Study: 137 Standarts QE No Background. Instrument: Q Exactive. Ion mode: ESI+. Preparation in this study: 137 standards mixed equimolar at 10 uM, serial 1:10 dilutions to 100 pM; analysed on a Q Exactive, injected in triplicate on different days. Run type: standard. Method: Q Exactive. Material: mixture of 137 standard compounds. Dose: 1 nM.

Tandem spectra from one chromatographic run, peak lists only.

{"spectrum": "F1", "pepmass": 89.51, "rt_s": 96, "mass": [87.005, 77.999], "h": [999, 266]}

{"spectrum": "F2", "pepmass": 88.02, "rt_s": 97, "mass": [86.007, 88.023, 79.019, 77.002, 85.007, 76.985], "h": [999, 650, 312, 239, 208, 133]}

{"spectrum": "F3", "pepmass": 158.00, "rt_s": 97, "mass": [125.003, 106.992, 97.008, 78.998, 158.003], "h": [999, 853, 259, 126, 49]}

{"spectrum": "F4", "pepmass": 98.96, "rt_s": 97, "mass": [87.005, 81.071, 80.946, 77.999, 88.005, 98.956, 96.010, 79.055, 90.948, 97.010], "h": [999, 483, 435, 157, 134, 107, 93, 87, 68, 56]}

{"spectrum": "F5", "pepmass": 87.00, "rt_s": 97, "mass": [77.999], "h": [999]}

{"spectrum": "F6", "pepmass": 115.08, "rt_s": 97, "mass": [97.065, 79.055, 91.949, 78.951, 97.102, 87.045], "h": [999, 110, 67, 46, 46, 35]}

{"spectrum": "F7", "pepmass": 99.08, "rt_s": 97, "mass": [81.071, 87.005, 80.946, 88.005, 99.081, 97.010, 79.055, 77.999, 90.948, 79.018], "h": [999, 844, 841, 597, 305, 207, 206, 181, 90, 67]}

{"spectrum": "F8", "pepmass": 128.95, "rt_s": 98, "mass": [128.951, 83.086, 111.081, 88.969, 83.050, 87.945, 101.060, 93.070, 105.956, 87.081, 118.962, 123.966, 87.956, 103.943, 111.117, 114.971], "h": [999, 284, 184, 149, 58, 57, 56, 47, 26, 18, 17, 16, 15, 15, 13, 12]}

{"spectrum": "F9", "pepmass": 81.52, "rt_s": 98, "mass": [79.055, 79.019], "h": [999, 817]}

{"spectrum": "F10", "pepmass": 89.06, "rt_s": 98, "mass": [87.005, 77.999, 86.004, 89.060], "h": [999, 307, 50, 41]}

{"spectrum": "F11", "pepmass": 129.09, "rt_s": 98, "mass": [83.086, 111.081, 88.969, 129.091, 87.945, 83.050, 93.071, 101.060, 105.956, 111.118, 123.966, 87.081, 97.065, 85.065], "h": [999, 670, 503, 301, 240, 210, 194, 190, 187, 92, 71, 59, 57, 54]}

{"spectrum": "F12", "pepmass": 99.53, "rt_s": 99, "mass": [81.071, 88.005, 97.010, 80.946, 79.055, 86.004, 83.086, 79.019, 76.999, 87.005, 81.946], "h": [999, 929, 403, 349, 211, 193, 192, 119, 92, 52, 40]}

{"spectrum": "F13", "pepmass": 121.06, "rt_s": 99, "mass": [115.970, 93.070, 79.950, 91.055, 97.960, 103.055, 79.055, 95.050], "h": [999, 879, 747, 232, 231, 108, 53, 30]}

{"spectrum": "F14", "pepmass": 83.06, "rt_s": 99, "mass": [83.061, 80.035, 81.034], "h": [999, 557, 84]}

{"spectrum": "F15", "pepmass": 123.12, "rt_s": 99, "mass": [79.055, 117.966, 81.070, 81.946, 123.117, 95.050, 105.034, 116.967, 80.946, 95.086, 99.956, 113.964, 98.956, 90.948], "h": [999, 561, 517, 457, 347, 219, 168, 165, 142, 134, 102, 44, 37, 36]}

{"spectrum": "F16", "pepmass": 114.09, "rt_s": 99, "mass": [114.092, 90.948, 91.058, 108.959, 96.081], "h": [999, 823, 71, 53, 40]}

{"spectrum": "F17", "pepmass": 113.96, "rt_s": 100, "mass": [90.948, 91.058, 108.959, 86.061, 79.055], "h": [999, 93, 70, 50, 48]}

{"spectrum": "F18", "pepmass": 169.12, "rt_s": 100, "mass": [107.086, 151.112, 123.118, 109.102, 95.086, 93.071, 169.122, 81.070, 133.102, 116.966, 123.081, 105.070, 109.065, 117.966, 140.983], "h": [999, 393, 185, 138, 130, 127, 107, 72, 49, 48, 43, 41, 39, 38, 37]}

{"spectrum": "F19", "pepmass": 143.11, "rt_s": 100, "mass": [120.024, 114.966, 97.102, 113.964, 83.086, 125.096, 143.106, 101.950, 97.065, 117.966, 132.975, 118.963, 116.966, 90.948, 128.951, 119.961, 107.086, 84.961, 83.050, 131.975, 79.055, 78.998, 101.061, 140.982, 85.066], "h": [999, 954, 891, 635, 573, 490, 474, 412, 391, 356, 304, 282, 275, 140, 122, 120, 120, 99, 93, 84, 84, 72, 67, 66, 55]}

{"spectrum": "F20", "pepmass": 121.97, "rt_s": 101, "mass": [116.967, 80.946, 98.956], "h": [999, 786, 220]}

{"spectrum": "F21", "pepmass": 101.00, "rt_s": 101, "mass": [83.050, 89.002, 82.943, 90.002, 98.008], "h": [999, 129, 74, 32, 31]}

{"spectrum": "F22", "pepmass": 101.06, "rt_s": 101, "mass": [83.050, 101.060, 82.942, 89.002, 90.002], "h": [999, 443, 64, 40, 34]}

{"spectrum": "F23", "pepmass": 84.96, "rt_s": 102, "mass": [84.960, 85.029, 85.065], "h": [999, 167, 146]}

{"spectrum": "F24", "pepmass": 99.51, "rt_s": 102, "mass": [88.005, 81.071, 80.946, 97.010, 83.086, 79.018, 86.004, 79.055, 76.999, 81.946, 87.005, 95.009, 82.074], "h": [999, 984, 426, 388, 219, 218, 176, 173, 107, 98, 49, 45, 40]}

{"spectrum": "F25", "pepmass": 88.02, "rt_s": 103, "mass": [86.007, 88.023, 86.003, 79.019, 76.999, 77.002], "h": [999, 611, 376, 250, 226, 178]}

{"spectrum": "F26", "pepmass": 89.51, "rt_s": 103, "mass": [87.005, 77.999], "h": [999, 260]}

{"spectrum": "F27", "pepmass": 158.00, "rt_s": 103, "mass": [125.003, 106.992, 97.008, 78.998, 158.004], "h": [999, 871, 263, 123, 48]}

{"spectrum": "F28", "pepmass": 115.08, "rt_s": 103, "mass": [97.065, 79.055, 78.951, 97.029, 87.045, 91.949, 97.102, 108.086], "h": [999, 134, 61, 50, 50, 37, 35, 32]}

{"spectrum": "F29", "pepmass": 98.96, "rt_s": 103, "mass": [87.005, 81.071, 80.946, 77.999, 88.005, 96.010, 90.949, 98.956, 79.055, 97.010], "h": [999, 410, 406, 213, 119, 103, 94, 89, 82, 47]}

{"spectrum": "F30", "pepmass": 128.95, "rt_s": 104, "mass": [128.951, 83.086, 111.081, 88.969, 105.956, 83.050, 87.945, 101.060, 114.972, 111.045, 93.070, 82.943, 123.966, 118.963, 79.030], "h": [999, 297, 189, 118, 74, 62, 53, 29, 19, 19, 17, 16, 15, 14, 11]}

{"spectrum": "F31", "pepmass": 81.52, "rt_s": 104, "mass": [79.055, 79.019], "h": [999, 867]}

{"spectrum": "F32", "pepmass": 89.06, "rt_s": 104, "mass": [87.005, 78.000], "h": [999, 278]}

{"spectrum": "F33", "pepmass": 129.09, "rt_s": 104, "mass": [83.086, 111.081, 88.969, 129.091, 87.945, 83.050, 123.966, 101.060, 105.956, 111.045, 114.972, 93.071, 110.961, 85.066], "h": [999, 674, 362, 302, 103, 100, 90, 87, 81, 74, 58, 54, 47, 47]}

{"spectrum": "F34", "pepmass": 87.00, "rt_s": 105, "mass": [85.008, 78.000], "h": [999, 713]}

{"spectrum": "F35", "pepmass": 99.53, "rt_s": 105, "mass": [88.005, 81.071, 97.010, 80.946, 79.055, 79.019, 86.004, 83.086, 87.005, 81.946, 82.074], "h": [999, 815, 316, 284, 184, 178, 171, 101, 98, 45, 31]}

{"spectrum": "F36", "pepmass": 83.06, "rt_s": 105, "mass": [83.061, 80.035], "h": [999, 419]}

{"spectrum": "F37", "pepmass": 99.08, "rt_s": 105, "mass": [81.071, 80.946, 87.005, 88.005, 99.081, 97.010, 79.055, 79.019, 77.999, 90.948], "h": [999, 680, 595, 401, 315, 167, 146, 119, 100, 78]}

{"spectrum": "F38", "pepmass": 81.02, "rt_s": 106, "mass": [81.018, 79.055, 79.019], "h": [999, 241, 20]}

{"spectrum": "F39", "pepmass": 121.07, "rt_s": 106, "mass": [115.970, 93.070, 79.950, 91.055, 97.960, 95.050, 103.055], "h": [999, 863, 783, 217, 201, 58, 36]}

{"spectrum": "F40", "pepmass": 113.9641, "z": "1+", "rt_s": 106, "mass": [90.948, 113.964, 91.058, 96.081, 79.055, 108.959], "h": [999, 368, 83, 70, 55, 49]}
